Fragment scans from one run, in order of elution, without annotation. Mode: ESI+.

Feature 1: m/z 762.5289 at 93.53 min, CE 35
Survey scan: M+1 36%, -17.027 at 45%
# Product m/z	RA
220.8963	226
247.1716	147
280.7979	153
288.0876	131
332.0593	131
333.3448	115
341.1357	130
359.3897	131
379.0727	147
389.3408	115
398.3480	123
399.9963	288
402.1090	131
404.2043	335
415.3730	272
449.3559	139
484.3585	107
511.3668	449
519.5041	410
520.4276	280
523.2280	493
550.1184	241
582.7569	186
590.3011	123
592.4815	248
605.4954	123
608.4403	99
623.3565	456
653.1862	209
664.3082	257
670.5549	185
700.8593	215
703.6283	248
705.5432	170
730.6974	209
744.4177	1000

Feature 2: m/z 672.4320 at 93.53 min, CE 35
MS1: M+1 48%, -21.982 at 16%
# Product m/z	RA
213.9371	28
215.0142	44
293.0873	72
326.1454	43
335.2121	78
368.2891	31
393.2064	30
398.4758	49
405.3247	62
435.3692	33
445.5344	45
449.0001	28
457.4399	286
475.4039	1000
485.3501	30
490.1364	38
493.3080	404
497.5807	60
566.2968	28
572.1722	70
573.2621	26
577.3594	33
587.4168	85
591.4022	33
604.7530	65
612.4329	63
614.1461	93
616.7066	90
619.5032	322
628.2993	28
629.3453	219
636.5986	155
637.3990	45
644.5065	36
654.8254	242
655.5712	58

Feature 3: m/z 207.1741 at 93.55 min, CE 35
# Product m/z	RA
80.9808	28
82.9660	38
89.0136	29
95.0531	53
104.9498	43
107.1015	37
108.9885	42
110.9740	35
118.9701	67
122.9890	425
128.9243	41
133.0779	289
135.0471	37
137.0658	33
145.0382	35
147.0848	173
148.9876	111
150.9937	281
161.1264	118
163.1084	26
165.0629	38
189.0789	1000

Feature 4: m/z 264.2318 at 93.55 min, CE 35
# Product m/z	RA
95.0037	43
109.0670	36
121.0521	39
123.0753	49
149.0733	42
205.0947	1000
206.2637	40
246.2285	65
247.3013	21

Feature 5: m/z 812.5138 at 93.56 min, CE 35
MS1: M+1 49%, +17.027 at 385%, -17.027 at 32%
# Product m/z	RA
253.1320	93
298.1060	67
309.3406	40
330.8957	99
355.1605	253
370.1354	51
405.3449	104
439.6746	83
444.0303	61
470.7214	79
484.4227	88
517.3649	77
521.5529	151
531.6920	93
590.3935	100
597.4470	67
603.2486	164
610.5768	168
617.5125	40
622.5551	99
629.8954	88
632.3328	104
633.4731	94
650.2962	1000
652.1075	305
694.3834	99
708.6605	232
752.7732	83
757.1937	51
759.5432	63
768.9359	61
776.2350	51
776.9448	151
777.6884	226
794.5887	334
795.4071	348

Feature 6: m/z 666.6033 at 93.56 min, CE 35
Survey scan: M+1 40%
# Product m/z	RA
286.9976	384
306.1697	141
311.2496	82
333.2032	105
336.1759	115
340.1669	68
371.3918	77
393.2320	151
409.2513	87
433.1245	100
454.3836	99
471.0790	81
477.1579	147
481.2805	109
494.4322	469
499.3386	82
503.2415	116
504.5294	143
521.3082	68
525.6087	121
532.4116	109
535.1721	119
539.0403	91
545.4702	71
551.2746	109
552.8074	125
559.6155	114
571.4922	110
581.6364	105
595.4160	231
609.6314	105
630.1840	157
635.3163	116
648.4046	1000
649.2631	280
660.6968	90

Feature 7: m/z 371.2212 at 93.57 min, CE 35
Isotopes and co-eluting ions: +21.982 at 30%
# Product m/z	RA
114.8883	40
149.1835	24
151.1455	24
161.2102	29
163.0923	34
165.0138	88
177.1365	24
182.8900	40
186.8018	34
189.0633	129
191.0937	24
197.0477	34
204.8818	27
208.9016	54
222.9756	48
225.0497	49
233.2811	51
239.2156	29
269.0577	42
271.2617	70
273.0707	168
281.1337	24
286.1027	88
291.0848	30
295.3681	54
325.2501	159
326.8976	117
339.2565	34
341.3857	90
342.3957	82
351.2521	24
352.3645	283
353.2861	1000
355.1070	349
355.9654	28

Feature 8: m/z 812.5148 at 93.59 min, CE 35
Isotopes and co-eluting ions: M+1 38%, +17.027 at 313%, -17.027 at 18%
# Product m/z	RA
249.1427	116
332.2255	57
334.8120	88
346.9899	278
379.0540	88
434.7587	131
436.4870	67
464.4439	76
477.1602	232
505.4125	67
513.6018	130
522.0352	88
541.2843	88
551.4285	103
556.0315	130
597.4659	390
608.3365	56
614.3654	92
615.2170	140
625.0973	200
650.2852	1000
679.7292	51
696.7517	67
706.7874	67
719.5443	98
724.2887	140
741.1194	61
743.5405	82
752.5226	77
759.4033	311
768.2883	77
776.8784	335
777.5740	115
784.8588	56
794.3134	289
795.1082	345

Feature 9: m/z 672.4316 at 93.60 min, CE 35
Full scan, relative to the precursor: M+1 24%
# Product m/z	RA
292.9767	21
335.2125	110
383.4173	26
435.3344	23
457.4011	69
475.4351	1000
482.5247	36
493.3008	99
551.3635	31
565.2853	24
587.1170	32
614.4139	91
619.3191	288
628.8381	77
636.7501	39
637.4037	21
640.8448	36
653.2563	20
654.4977	39
655.2128	71

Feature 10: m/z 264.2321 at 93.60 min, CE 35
# Product m/z	RA
94.9417	29
108.9399	32
120.9360	24
123.0951	60
134.9771	21
149.1094	80
205.1162	1000
206.2006	50
246.3006	54
249.0695	24

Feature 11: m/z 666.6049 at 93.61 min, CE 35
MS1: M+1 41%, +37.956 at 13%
# Product m/z	RA
213.2264	104
247.0009	192
249.0687	223
250.2142	91
261.2348	123
272.1533	156
273.2418	160
286.9356	226
291.1418	100
308.3304	104
311.2204	513
313.1922	189
359.1641	194
375.1124	92
422.2368	124
479.3179	183
482.4355	180
492.5001	231
493.3022	223
494.2895	857
503.1238	129
504.4785	218
536.0364	217
548.7240	194
552.3800	123
568.3468	117
595.5639	104
599.7831	148
606.3301	405
616.5054	415
617.3881	289
620.4716	333
630.8121	255
633.3979	104
648.4915	1000
649.7250	104

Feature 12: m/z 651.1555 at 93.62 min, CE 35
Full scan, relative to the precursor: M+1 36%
# Product m/z	RA
271.0949	1000
433.0949	37
475.1396	37
519.0496	697
565.1409	79
632.1695	23

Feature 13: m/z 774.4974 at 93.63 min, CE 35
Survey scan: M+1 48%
# Product m/z	RA
250.9751	60
322.9937	27
355.0397	60
371.1061	34
393.0590	24
454.3720	40
456.4741	32
491.3489	1000
492.4412	212
524.3300	285
545.2660	89
606.2199	22
608.5041	25
612.4111	26
639.4570	23
645.6605	34
657.1629	23
695.5438	28
713.2448	22
714.8336	21
742.4677	41
756.9361	124
763.8277	28

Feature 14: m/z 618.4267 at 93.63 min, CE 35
# Product m/z	RA
191.0419	96
221.1588	270
227.1749	90
229.2362	79
233.1994	116
261.3295	87
265.2549	114
267.2463	81
306.2295	80
331.2967	92
337.1302	146
350.7897	96
355.4198	78
377.0424	87
380.3661	75
391.3755	120
409.1550	124
410.4673	77
437.6655	80
491.3579	89
499.9702	107
508.2737	88
509.1270	170
514.1443	80
526.2693	153
534.1419	105
537.3260	102
541.6230	84
544.6014	87
560.6249	177
564.8064	103
582.3805	336
583.2350	92
588.8732	133
600.2320	1000
600.9270	491

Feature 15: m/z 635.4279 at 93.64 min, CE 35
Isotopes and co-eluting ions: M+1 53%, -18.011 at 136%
# Product m/z	RA
221.1293	115
228.0638	123
311.3690	156
351.3835	105
355.4346	136
357.2087	239
373.1285	84
380.3918	143
389.1914	122
391.3864	102
393.4080	143
407.4619	232
409.2801	111
432.9572	106
435.2744	81
445.4675	105
465.3164	358
475.2363	171
488.3745	81
494.4298	148
495.4158	133
508.8170	77
515.0275	207
519.3256	115
520.4959	73
543.6920	134
547.5336	81
575.3696	259
589.5070	158
590.4964	90
591.2084	132
599.1721	210
603.1013	69
607.0695	86
617.2637	1000
618.1125	320

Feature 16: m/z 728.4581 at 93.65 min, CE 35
# Product m/z	RA
276.2389	43
311.3089	35
313.1366	32
355.0781	48
371.3370	43
388.2744	52
391.1260	31
453.3187	119
475.3004	68
491.3840	35
492.7763	35
497.0670	34
501.3374	442
505.2843	32
514.7105	47
515.3456	88
519.3945	63
532.8090	43
533.4241	1000
544.3887	40
572.4993	32
596.2863	108
601.3462	35
628.5526	41
635.0627	92
645.5822	34
655.2646	32
663.2667	59
671.9889	87
677.4545	833
686.1404	42
688.4574	29
694.9048	417
711.6161	46
712.3332	39
714.5057	44

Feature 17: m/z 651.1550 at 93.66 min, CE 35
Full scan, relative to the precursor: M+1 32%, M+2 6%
# Product m/z	RA
271.0255	1000
433.1848	46
475.0672	27
519.0595	544
564.9500	54

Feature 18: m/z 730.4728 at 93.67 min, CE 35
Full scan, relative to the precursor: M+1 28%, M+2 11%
# Product m/z	RA
233.0010	33
351.1161	33
353.4249	31
422.3168	29
445.3690	103
452.9566	105
457.3994	39
465.1508	35
475.2247	83
483.3802	125
487.5902	28
496.5475	28
501.4714	661
506.7470	76
512.3848	49
519.6029	50
533.4199	1000
535.3109	27
550.8989	67
573.6557	32
585.3154	44
586.2089	40
626.5735	34
627.2740	31
629.2346	57
645.5507	79
648.5079	46
659.3173	36
663.4510	47
677.3674	699
694.7799	275
695.4680	29
697.0312	31
711.9622	62
712.6733	119
713.3550	55

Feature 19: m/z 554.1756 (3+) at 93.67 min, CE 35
# Product m/z	RA
280.3385	40
298.2966	35
518.3515	86
536.4813	1000

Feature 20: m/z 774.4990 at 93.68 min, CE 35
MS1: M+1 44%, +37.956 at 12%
# Product m/z	RA
286.1711	27
306.2961	33
371.0173	28
415.4057	25
433.3043	24
444.4608	34
457.4951	44
461.9302	28
491.2316	1000
492.4653	217
503.3429	27
518.4391	49
519.2739	25
524.2225	320
525.2719	28
529.3004	28
545.4216	93
559.7012	25
602.5955	52
608.3650	60
632.4825	30
639.4291	49
640.5369	37
644.4831	97
689.4484	70
693.7109	45
709.5434	45
711.4714	47
714.4538	25
715.5764	44
716.7747	58
721.3710	25
733.3580	39
738.3323	102
739.1025	42
757.7023	50

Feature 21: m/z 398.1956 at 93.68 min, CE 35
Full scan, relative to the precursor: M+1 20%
# Product m/z	RA
135.0518	444
136.8591	76
153.0442	85
173.8725	142
180.0372	198
184.2018	155
193.1994	80
212.0220	54
221.0244	80
247.2113	222
259.1607	140
267.1625	63
270.0338	59
275.2034	81
279.2168	190
291.2042	149
311.0320	63
317.6819	144
332.7911	64
334.8714	97
335.9022	358
338.3600	144
339.3819	81
351.0362	102
352.2934	629
353.2548	192
354.3676	59
355.8486	54
366.3072	197
369.1770	167
371.3183	59
379.2931	724
380.2969	1000
381.2827	925
389.1176	84
389.7717	278

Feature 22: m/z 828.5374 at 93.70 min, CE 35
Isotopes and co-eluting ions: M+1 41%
# Product m/z	RA
502.5530	39
520.4518	66
548.4384	165
566.4224	32
613.5490	79
666.3395	46
721.3889	21
796.3952	1000

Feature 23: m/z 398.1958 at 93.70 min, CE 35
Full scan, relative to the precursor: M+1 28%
# Product m/z	RA
135.0780	523
218.1258	49
221.1329	178
223.0952	58
225.8065	84
231.1248	70
241.2144	33
247.0822	1000
253.0378	83
255.2252	54
263.1206	148
265.3179	106
267.1408	67
276.0527	40
294.8864	141
296.2723	127
300.0905	46
305.0525	49
306.1942	49
322.3135	75
332.8217	36
334.0582	242
335.3922	84
339.3170	311
340.1851	216
351.2813	41
352.3608	93
353.2589	177
354.3012	62
362.7294	84
371.1669	41
380.3348	155
381.1585	491
389.4604	187

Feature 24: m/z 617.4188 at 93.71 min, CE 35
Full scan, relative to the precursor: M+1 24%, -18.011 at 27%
# Product m/z	RA
197.2004	34
207.2553	37
221.1518	41
224.9761	56
278.9183	33
282.0458	50
301.3595	37
303.2120	35
340.8484	41
341.8392	30
343.1060	31
349.4245	31
353.1785	30
355.3357	33
369.0427	40
371.3026	44
381.1474	32
387.1181	30
395.1292	46
409.4364	38
411.1826	42
413.3246	51
425.4916	100
427.4109	93
441.1949	56
443.3627	45
491.5793	35
497.0735	39
525.3265	108
533.2718	33
546.3784	39
559.2526	49
581.8992	37
585.6268	42
599.4574	1000
600.4595	38

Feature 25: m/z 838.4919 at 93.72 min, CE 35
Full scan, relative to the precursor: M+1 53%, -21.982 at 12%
# Product m/z	RA
337.2961	46
360.2764	247
433.5171	77
440.0851	46
472.9158	83
481.3079	84
502.1343	151
506.3532	77
528.1820	65
641.4408	1000
675.7891	113
692.5762	65
704.5058	65
708.6556	140
752.2597	127
774.6109	127
778.9297	299
780.3639	246
785.3852	88
794.2729	190
803.1197	95
806.5199	202
819.7191	269
820.6287	83

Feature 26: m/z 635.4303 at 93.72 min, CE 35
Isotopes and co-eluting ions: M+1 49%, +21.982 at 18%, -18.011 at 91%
# Product m/z	RA
191.1060	54
221.2314	95
293.2490	79
297.1725	81
309.2957	62
313.1680	48
331.1750	72
337.3276	173
349.2614	113
383.1772	103
411.4291	89
429.3015	89
449.1952	121
452.1382	54
463.4445	89
470.7707	54
476.5670	55
494.1785	62
515.3644	74
517.4267	59
533.5966	116
536.1110	51
543.7037	54
551.3597	62
553.3820	57
561.4604	80
568.3860	82
572.3669	60
575.4017	241
588.9545	117
599.1279	51
599.9030	200
603.3812	62
605.2164	78
607.7894	56
617.4793	1000

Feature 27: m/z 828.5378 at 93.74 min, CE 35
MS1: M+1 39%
# Product m/z	RA
502.4355	108
520.3088	117
548.4090	143
613.5651	95
645.8094	26
694.5740	28
712.4426	25
796.4999	1000

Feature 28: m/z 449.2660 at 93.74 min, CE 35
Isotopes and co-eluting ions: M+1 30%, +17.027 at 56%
# Product m/z	RA
137.0486	46
138.1022	32
166.1080	46
169.1601	57
171.2058	40
181.1842	68
187.9086	32
204.1935	62
210.9481	68
231.0144	37
235.0878	29
241.9165	59
247.1338	50
255.0987	126
265.2273	89
279.0658	110
313.2087	37
315.3108	84
317.9591	37
332.9309	32
334.8151	32
337.2924	1000
345.1635	123
347.3086	79
352.3165	32
383.1208	67
387.4271	45
389.3441	67
391.3113	178
393.4085	48
405.3995	116
411.0447	83
413.3096	126
418.3829	43
422.4510	54
431.3460	767

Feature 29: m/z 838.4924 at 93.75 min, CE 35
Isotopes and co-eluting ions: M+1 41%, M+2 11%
# Product m/z	RA
339.2678	156
346.2026	370
380.1887	229
433.0339	270
436.3252	118
499.8707	168
519.5206	194
523.4800	159
550.4299	144
558.4630	344
569.0944	194
591.3259	158
641.0435	1000
649.4464	131
708.6319	206
765.8682	269
767.2980	364
776.6117	206
781.5995	207
792.5436	402
802.6713	939
803.8992	244
820.0114	144
820.7973	231

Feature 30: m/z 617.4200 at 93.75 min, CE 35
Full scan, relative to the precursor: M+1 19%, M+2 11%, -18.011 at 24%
# Product m/z	RA
183.1348	36
195.0729	38
203.2079	47
221.2580	52
225.1129	52
247.2135	44
311.1997	69
319.3099	45
325.1476	65
343.3985	91
347.1349	32
353.1329	31
375.2254	47
379.2191	65
397.3654	42
409.4401	38
410.3699	38
413.2435	107
427.3334	46
429.4063	39
431.2286	208
445.3401	62
498.5299	88
505.1927	64
515.5612	62
525.4881	142
543.4089	70
557.4279	147
559.2663	64
561.5770	35
567.3792	51
571.2271	82
574.4443	38
581.3685	143
586.0007	53
599.4315	1000

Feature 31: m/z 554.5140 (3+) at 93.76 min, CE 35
# Product m/z	RA
262.2540	21
280.2192	65
298.2920	36
371.0579	25
518.4191	78
536.5316	1000

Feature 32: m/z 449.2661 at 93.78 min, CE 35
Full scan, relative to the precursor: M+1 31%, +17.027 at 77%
# Product m/z	RA
141.1117	59
144.9329	50
160.8815	36
187.2246	44
214.9539	44
219.2616	47
223.2477	103
245.1529	127
263.2267	154
273.2909	47
279.2532	36
281.2090	81
287.1446	42
291.2599	56
294.2983	38
311.0356	56
315.0399	83
319.2884	75
321.1526	50
337.3365	1000
347.2932	101
361.3134	91
375.1100	47
385.0945	44
387.1544	40
389.3527	168
391.3923	355
392.8408	44
400.4527	84
405.3188	74
413.4751	56
417.3357	91
421.2840	93
431.2378	982
432.0737	53
435.3576	67

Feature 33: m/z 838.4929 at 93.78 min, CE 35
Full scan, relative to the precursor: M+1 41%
# Product m/z	RA
283.2513	120
297.3030	95
333.3109	120
431.1897	112
432.3777	212
471.4435	96
495.2454	227
507.4594	78
519.3110	191
521.2249	122
530.0723	129
545.3653	119
558.8955	163
561.5938	137
595.2804	136
641.3463	87
642.3942	1000
671.4680	454
675.7595	121
677.6412	95
688.5031	120
693.2945	202
708.7895	177
720.5745	112
729.5999	221
735.6743	105
737.6757	291
747.6314	112
765.4024	146
781.4333	171
785.5253	95
787.5221	204
803.5721	366
804.3312	196
807.1826	390
821.6588	456

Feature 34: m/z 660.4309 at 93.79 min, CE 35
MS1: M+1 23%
# Product m/z	RA
229.2122	145
283.1991	39
309.3148	114
373.4346	34
445.4478	36
463.3886	1000
481.2744	62
519.5161	60
553.3561	22
602.6465	36
606.8564	62
607.4681	305
625.1548	111
629.5329	31
641.5530	58
643.1747	59

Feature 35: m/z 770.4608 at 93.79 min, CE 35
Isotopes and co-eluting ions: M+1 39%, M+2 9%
# Product m/z	RA
277.2026	31
335.3087	45
351.2161	59
507.4821	20
519.3125	21
611.4865	888
629.4229	889
670.9509	25
734.4814	58
752.2663	1000
753.2078	24

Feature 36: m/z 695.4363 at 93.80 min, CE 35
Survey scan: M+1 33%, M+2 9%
# Product m/z	RA
221.0301	132
229.1511	103
245.0551	111
246.0960	82
315.2820	99
329.1491	118
333.1533	136
343.2905	95
355.2513	185
367.2018	121
369.3319	158
380.9245	126
385.2052	108
393.3929	180
407.2665	127
471.3894	125
481.1208	107
493.9862	97
495.1392	82
505.2434	165
519.3256	109
523.3356	211
527.3848	82
549.3958	82
563.2070	102
564.8028	78
569.6396	103
597.5822	524
637.7197	194
640.9827	85
650.9099	86
651.6085	85
660.4128	171
661.3304	73
663.6546	306
677.4008	1000

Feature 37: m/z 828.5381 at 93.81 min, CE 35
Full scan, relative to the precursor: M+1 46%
# Product m/z	RA
293.2147	73
301.0683	30
311.0768	24
334.9293	97
385.3426	36
397.2214	156
443.4774	28
477.7894	44
502.8809	36
507.2700	36
520.2561	84
521.5690	42
538.9498	26
549.3644	50
563.4675	34
566.4284	30
567.4142	44
585.6121	36
600.3887	42
613.4135	36
657.6423	49
666.5060	46
667.3994	165
669.5695	47
678.2599	48
697.1823	36
727.3205	26
737.3526	46
755.2433	144
784.4146	41
785.4037	45
796.5831	188
797.4749	1000
798.0817	72
811.1575	98
812.2484	34

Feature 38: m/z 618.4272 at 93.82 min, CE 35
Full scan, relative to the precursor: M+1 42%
# Product m/z	RA
199.1862	98
211.0560	127
221.0951	138
234.1793	166
255.2703	191
256.2491	201
261.1392	99
270.2265	122
275.2203	116
287.2173	129
300.2291	117
308.8311	105
314.0759	88
329.3538	101
341.1398	119
347.1945	88
348.3557	89
356.3934	119
359.2765	130
365.3257	94
366.2814	94
383.2173	241
384.3050	159
415.3472	176
473.2630	87
489.1775	124
490.5695	98
491.4464	245
499.0958	176
503.4846	90
527.1383	88
543.3481	119
565.4435	143
583.3735	822
600.9680	278
601.5861	1000

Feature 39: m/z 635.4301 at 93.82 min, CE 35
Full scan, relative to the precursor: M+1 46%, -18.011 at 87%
# Product m/z	RA
196.1429	96
207.0306	208
221.1791	157
235.0132	203
267.0506	133
271.1858	274
282.1443	97
293.2228	167
317.2924	96
327.6721	80
332.2746	119
337.4012	237
367.9719	181
389.4298	334
391.3738	298
430.4162	135
434.4443	156
444.7826	211
472.0724	214
475.2311	219
492.1280	140
494.8035	225
495.5916	283
516.6079	142
538.2862	157
544.4839	111
560.1973	96
564.3074	231
572.3664	256
574.3495	142
576.3981	309
578.4998	80
594.3635	173
601.2097	388
605.2564	356
618.3029	1000

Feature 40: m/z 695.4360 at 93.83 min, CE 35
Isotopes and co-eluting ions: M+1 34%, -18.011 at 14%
# Product m/z	RA
220.0823	179
237.0198	153
307.2649	205
321.0778	241
335.2247	228
339.3716	300
343.1971	143
353.2751	213
379.3115	188
381.2748	151
396.2694	380
397.2943	433
425.2552	294
426.1042	178
432.8760	196
435.3735	204
461.0713	193
465.3950	179
467.3001	135
498.1080	319
521.2538	276
523.4986	153
532.6229	143
549.4183	543
559.3685	248
563.2678	320
575.5073	260
583.0823	217
595.6332	149
635.4418	733
651.3268	494
663.6457	1000
664.6701	469
676.9716	627
677.5731	864
678.8441	170

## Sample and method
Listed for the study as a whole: Petroselinum crispum, blank sample
Acquired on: LTQ-FT (Thermo Fisher Scientific)
This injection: organism: Petroselinum crispum; treatment: greenhouse grown, 34S labeled; tissue: shoot; cultivar: Paramount
Study: LC-MS analysis of parsley
